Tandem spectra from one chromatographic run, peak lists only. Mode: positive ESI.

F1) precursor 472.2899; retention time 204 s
104.047:38 116.071:32 133.085:84 161.129:33 177.115:37 177.149:33 183.110:54 191.127:33 192.130:36 193.049:100 219.126:35 221.148:30 237.073:48 243.055:32 259.151:38 263.153:39 265.169:42 308.180:38

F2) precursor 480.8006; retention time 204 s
89.060:18 103.041:33 131.054:15 131.074:12 133.085:100 147.099:12 177.114:31 178.112:11 208.056:11 219.113:15 221.137:26 243.149:16 269.160:12 282.107:12 426.022:15 472.804:11 478.232:15 479.250:21

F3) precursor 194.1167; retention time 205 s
153.053:32 175.952:31 194.116:100

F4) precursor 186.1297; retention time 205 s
127.092:18 128.952:17 145.102:62 145.131:10 163.117:46 163.940:49 181.121:10 186.130:100

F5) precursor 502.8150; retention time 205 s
89.061:27 133.086:100 147.065:7 175.095:14 177.112:35 199.123:6 221.135:40 232.125:11 265.167:11 266.171:6 283.170:10 309.185:18 318.202:8 397.242:9 465.263:6 494.300:10 494.791:9 501.258:15

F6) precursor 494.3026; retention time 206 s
89.060:100 95.053:16 103.041:24 117.089:17 124.082:15 133.085:76 134.089:14 175.093:42 177.109:50 193.048:72 202.038:21 204.130:18 205.018:14 221.138:22 243.146:13 265.167:13 311.240:15 475.219:26

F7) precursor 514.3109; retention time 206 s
89.061:64 113.060:18 117.089:12 133.085:100 177.110:35 178.118:11 243.149:11 275.145:16 284.140:17 347.177:15 441.270:11 483.298:11 503.310:15 505.303:24 505.790:14 511.324:15 512.287:14 514.304:14

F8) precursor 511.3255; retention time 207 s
88.052:32 89.063:37 133.086:100 147.063:44 169.045:27 177.110:49 191.095:31 197.048:26 256.870:30 309.695:36 323.172:34 328.964:27 333.997:27 397.247:36 465.279:34 496.301:31 505.298:29 505.816:32

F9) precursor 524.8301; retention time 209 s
89.062:100 102.068:27 103.019:25 103.041:29 133.083:87 157.100:35 177.115:63 199.121:28 207.117:45 210.119:25 215.089:25 216.136:24 221.136:47 235.121:32 242.147:33 265.162:24 487.300:24 523.277:32

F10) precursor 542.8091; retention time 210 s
87.044:37 89.062:42 103.039:39 103.076:29 147.066:36 173.074:31 225.091:36 262.950:44 283.147:33 283.169:36 335.013:34 373.200:36 386.473:31 518.990:32 531.825:32 534.298:32 541.233:100 542.814:47

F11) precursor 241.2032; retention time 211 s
123.119:17 124.944:3 165.068:4 167.088:6 201.183:5 223.128:4 224.114:3 241.204:100

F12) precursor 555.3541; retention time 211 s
89.059:33 103.043:32 114.062:27 133.086:100 147.061:36 177.111:38 207.123:35 215.139:43 265.166:71 277.161:29 297.162:32 299.022:28 307.162:28 414.250:30 446.884:31 463.067:38 468.056:31 497.202:32

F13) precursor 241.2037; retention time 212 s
110.105:17 123.117:20 140.143:15 182.063:20 196.170:16 203.006:8 205.014:12 223.091:4 241.202:100

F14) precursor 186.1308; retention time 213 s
83.049:22 102.031:19 115.054:21 121.099:24 127.093:26 145.103:31 155.045:3 163.115:100 163.151:7 163.939:29 181.131:8 186.127:59

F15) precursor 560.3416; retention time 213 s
133.087:100 155.103:23 177.110:80 191.091:31 199.126:17 221.140:38 222.135:26 235.153:15 266.171:14 294.683:22 307.173:17 328.162:17 441.266:17 451.246:16 454.740:18 479.250:15 485.912:21 502.763:22

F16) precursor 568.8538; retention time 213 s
89.057:81 133.085:100 144.067:21 149.068:15 194.136:12 221.139:30 221.172:14 239.151:14 309.189:16 317.690:14 397.242:18 442.278:11 512.067:13 528.313:12 533.339:13 560.337:14 566.292:16 567.287:13

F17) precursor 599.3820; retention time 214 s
89.062:76 103.040:39 131.070:29 133.088:100 134.091:34 177.092:32 177.111:92 254.139:30 305.173:26 523.284:38 537.833:29 541.999:28 560.853:29 590.862:51 591.363:77 593.348:30 593.829:33 599.379:76

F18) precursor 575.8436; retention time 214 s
89.061:80 103.036:37 125.096:44 133.087:100 177.112:90 191.093:37 225.001:35 228.115:32 237.062:32 238.081:38 256.824:37 259.228:38 287.154:31 325.139:36 331.160:32 411.218:62 423.895:44 481.267:51

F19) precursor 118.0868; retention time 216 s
95.016:12 118.087:100

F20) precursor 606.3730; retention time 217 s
87.044:25 89.063:51 117.095:20 133.086:100 177.112:39 193.047:60 207.119:23 217.111:21 219.123:35 221.128:20 237.074:24 264.156:20 282.105:28 371.227:21 457.213:24 538.821:21 588.306:22 604.354:32

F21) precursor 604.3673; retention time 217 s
89.061:32 133.086:100 147.103:34 177.114:58 219.113:23 221.139:39 265.163:43 281.097:28 304.911:22 309.185:34 357.036:23 399.989:25 443.078:20 489.008:19 547.323:24 551.336:19 597.837:24 601.836:19

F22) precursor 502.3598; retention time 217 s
145.086:15 161.121:14 188.959:17 205.145:17 262.104:12 331.208:12 345.019:17 412.849:11 448.250:23 461.162:18 465.182:16 484.220:23 485.329:100 486.345:25 486.388:11 487.336:14 500.321:18 502.366:67

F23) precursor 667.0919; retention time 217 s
183.082:7 193.051:26 194.051:5 231.820:6 348.217:6 351.964:6 353.207:6 475.991:5 538.052:5 554.670:6 613.101:7 622.029:100 622.311:6 623.028:36 660.245:12 664.469:10 665.265:10 665.506:7

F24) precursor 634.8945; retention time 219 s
103.038:100 105.083:29 117.058:29 164.922:23 175.099:25 177.113:45 201.115:23 205.108:29 215.110:26 237.120:25 263.149:26 265.157:49 288.009:28 301.091:30 426.238:26 596.284:24 627.351:24 633.333:23

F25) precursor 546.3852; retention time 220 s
191.122:34 205.145:13 206.144:11 237.163:17 282.104:13 311.209:10 344.155:13 413.281:13 435.328:15 448.659:14 449.254:15 482.497:16 529.255:10 529.354:39 529.443:20 530.325:11 544.302:15 546.382:100

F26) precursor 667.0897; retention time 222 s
103.041:8 133.087:16 175.068:10 175.097:9 177.110:12 193.043:9 245.938:9 253.219:9 290.937:12 303.148:10 311.943:12 404.804:12 415.979:9 443.157:9 611.061:9 622.028:100 623.029:37 656.356:9

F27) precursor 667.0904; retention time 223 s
257.208:15 333.946:9 345.212:10 349.175:10 351.955:10 353.740:16 402.198:10 415.960:10 454.737:9 476.009:13 485.873:11 487.849:14 563.124:10 573.278:13 622.025:100 622.984:12 623.029:23 623.095:11

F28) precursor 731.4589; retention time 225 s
89.062:72 133.084:55 186.128:24 200.098:33 210.113:42 212.889:40 221.141:57 226.097:23 228.121:24 243.089:33 350.231:23 362.893:41 456.297:23 624.036:33 625.017:24 635.994:24 688.400:31 731.466:100

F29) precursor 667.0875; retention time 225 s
89.052:6 115.035:4 201.057:6 253.006:6 274.925:5 275.931:6 321.012:5 350.932:6 456.736:7 471.346:4 483.236:5 517.117:5 540.006:11 550.264:5 622.028:100 623.034:11 649.877:5 664.506:5

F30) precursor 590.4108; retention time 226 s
103.041:34 133.089:31 139.048:21 162.108:35 177.112:34 230.117:21 240.060:22 263.062:28 295.140:17 307.183:28 437.798:28 452.518:21 457.284:27 497.741:25 527.979:18 541.278:21 573.394:19 590.404:100

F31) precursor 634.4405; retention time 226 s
133.084:100 191.131:22 234.182:23 280.994:28 292.224:25 312.824:28 313.184:26 365.257:25 395.182:34 411.219:34 453.254:26 519.298:27 586.374:23 602.768:31 617.362:26 617.422:52 617.477:23 626.370:44

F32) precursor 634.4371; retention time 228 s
156.010:34 161.071:26 207.101:22 228.121:19 252.976:30 263.182:37 280.057:19 308.084:22 365.258:35 376.204:27 394.260:22 431.211:26 457.305:36 468.287:20 551.351:22 573.387:21 610.770:18 634.437:100

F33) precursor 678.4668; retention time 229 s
89.059:35 150.089:16 175.099:22 220.153:21 265.906:18 273.182:19 352.190:23 353.114:23 409.175:19 414.278:18 457.217:11 462.185:14 599.662:28 621.784:24 627.085:25 636.393:18 658.244:14 678.467:100

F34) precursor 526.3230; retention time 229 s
80.057:24 89.063:50 103.069:25 109.060:26 113.062:18 115.074:23 133.084:100 147.062:31 155.104:25 175.094:21 177.113:29 191.094:31 199.098:25 215.130:22 250.139:21 267.200:28 295.099:28 310.194:21

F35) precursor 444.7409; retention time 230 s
177.110:17 193.050:100 194.051:18 197.094:27 237.072:36 253.133:18 270.118:16 274.100:15 275.173:26 303.046:11 323.113:13 340.014:20 387.242:13 389.029:15 401.073:12 410.166:11 426.291:12 442.275:19

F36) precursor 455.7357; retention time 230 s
87.074:20 117.094:19 117.120:24 133.086:40 149.021:21 177.109:29 193.046:100 194.049:18 217.100:18 229.120:22 237.079:24 248.884:20 252.808:18 295.211:23 317.201:21 337.127:17 350.987:19 366.188:19

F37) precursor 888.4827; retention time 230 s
89.060:22 133.088:31 193.050:89 237.080:50 238.076:21 325.128:48 366.884:35 426.236:22 483.083:21 568.830:21 573.356:23 580.288:28 624.408:28 629.308:25 857.478:34 871.433:24 886.468:22 888.490:100

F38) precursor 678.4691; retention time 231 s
133.089:98 191.124:83 228.117:92 239.101:100 308.167:100 375.226:65 380.688:61 395.867:49 397.194:64 397.232:70 441.194:52 513.074:57 536.379:34 557.262:50 583.360:65 640.785:61 661.444:48 676.174:57

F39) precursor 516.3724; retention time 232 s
115.960:34 152.054:38 169.087:47 205.154:33 239.091:35 263.187:37 274.164:31 277.927:27 308.210:34 365.248:26 371.193:33 394.965:32 434.956:39 466.908:43 499.355:100 500.351:37 501.362:29 514.355:32

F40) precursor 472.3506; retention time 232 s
87.044:27 147.084:20 175.095:15 193.049:100 205.142:26 211.021:18 215.065:19 228.099:18 228.123:31 279.852:20 291.155:27 356.808:43 366.744:20 371.227:14 382.890:22 436.236:13 465.251:15 470.322:19

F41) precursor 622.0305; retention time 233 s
134.081:1 245.928:2 249.992:1 269.942:3 274.932:3 291.940:2 330.016:1 331.952:1 349.958:2 375.199:1 393.975:4 413.971:2 476.003:2 477.984:2 540.005:11 618.625:1 620.303:2 622.029:100

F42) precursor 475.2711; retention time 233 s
87.037:27 140.066:34 149.020:35 186.112:21 193.050:100 237.073:48 243.143:27 251.155:26 277.219:30 281.104:43 299.902:26 308.872:24 373.236:24 423.243:30 438.197:22 463.195:25 467.278:26 470.225:36

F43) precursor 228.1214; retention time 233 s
145.931:81 154.054:45 169.089:100 186.959:53 219.061:95

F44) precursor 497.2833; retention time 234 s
89.053:38 107.070:26 117.092:32 149.017:32 177.107:41 193.051:100 194.039:37 223.154:27 228.119:29 237.077:44 239.815:29 281.823:30 306.137:27 307.110:34 361.087:31 394.183:27 488.776:35 495.194:26

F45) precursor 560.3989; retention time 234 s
125.081:85 164.927:74 187.142:90 227.105:78 235.108:79 284.050:73 284.096:74 315.995:89 331.153:72 331.182:88 360.152:73 365.258:66 372.007:67 423.200:69 429.211:80 456.254:99 543.361:100 558.692:71

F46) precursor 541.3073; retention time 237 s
89.059:14 133.087:49 177.111:13 193.050:100 194.048:14 237.075:52 238.074:14 238.090:15 240.096:14 281.102:12 353.209:17 394.191:14 409.149:12 416.211:13 453.180:12 465.359:14 524.289:17 535.790:14

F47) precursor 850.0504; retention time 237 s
159.080:30 167.939:23 199.143:32 211.180:28 226.120:24 228.119:29 276.830:30 314.934:38 405.178:22 419.225:25 447.927:22 554.012:37 555.998:30 668.622:29 766.150:23 808.004:100 810.006:27 850.044:50

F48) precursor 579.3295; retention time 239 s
89.066:13 164.076:19 193.045:39 204.066:12 230.178:15 237.077:31 253.064:10 254.818:12 261.214:12 265.040:20 275.158:10 341.242:15 342.692:18 349.184:11 371.173:12 481.883:18 490.933:11 579.331:100

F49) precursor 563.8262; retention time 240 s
89.058:32 103.072:19 132.102:23 133.099:24 135.088:19 191.124:18 193.048:100 193.123:23 194.058:25 221.111:17 237.076:41 321.043:20 354.222:17 399.998:17 447.106:17 457.746:27 465.067:19 557.279:22

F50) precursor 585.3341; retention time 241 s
87.046:19 89.057:25 132.971:20 133.085:18 149.019:23 193.048:100 229.132:20 235.154:24 237.075:32 284.137:32 318.210:18 394.196:21 395.261:22 456.263:28 546.304:19 559.035:20 577.315:25 585.331:19

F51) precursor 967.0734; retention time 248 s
213.089:4 227.952:5 228.124:4 302.144:5 315.174:7 320.942:4 321.930:15 339.945:4 342.920:6 463.947:5 559.286:7 566.937:4 677.975:7 678.010:9 789.988:16 922.013:100 923.015:28 924.026:7

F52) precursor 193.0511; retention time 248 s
149.025:17 193.048:100

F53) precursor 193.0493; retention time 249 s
135.043:11 149.024:54 151.936:41 153.046:15 193.047:100

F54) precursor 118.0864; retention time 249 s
113.961:15 118.086:100

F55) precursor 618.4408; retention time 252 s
89.063:49 103.040:39 117.091:37 133.086:40 146.053:32 147.104:83 193.045:32 205.186:45 206.968:40 263.122:34 279.174:33 287.953:36 304.045:33 312.258:32 540.006:45 596.975:33 601.414:60 618.435:100

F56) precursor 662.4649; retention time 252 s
80.053:49 89.063:29 131.106:29 173.095:34 182.051:36 191.094:46 228.118:33 265.166:41 310.006:30 380.946:29 518.308:31 616.981:34 622.040:43 637.970:30 645.442:36 646.434:30 660.277:30 662.461:100

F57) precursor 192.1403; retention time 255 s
147.073:17 192.139:100

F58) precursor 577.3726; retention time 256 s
89.059:35 124.080:24 133.087:25 155.101:26 193.053:53 199.125:52 205.137:25 210.118:28 221.140:30 265.173:33 309.196:25 359.192:22 359.222:100 373.667:35 400.237:36 453.044:27 493.011:22 518.329:26

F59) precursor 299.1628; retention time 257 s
109.103:75 186.052:59 205.116:83 257.251:100 282.234:66 297.188:72

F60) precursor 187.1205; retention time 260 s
145.107:18 145.961:14 150.993:13 163.109:14 163.937:8 181.955:11 182.233:3 187.118:100

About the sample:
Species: Homo sapiens
Instrument: maXis
Preparation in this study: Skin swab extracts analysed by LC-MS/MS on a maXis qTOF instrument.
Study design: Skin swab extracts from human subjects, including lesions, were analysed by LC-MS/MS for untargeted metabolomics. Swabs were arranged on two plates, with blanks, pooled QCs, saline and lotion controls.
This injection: material: skin swab extract
Project: skin swabs
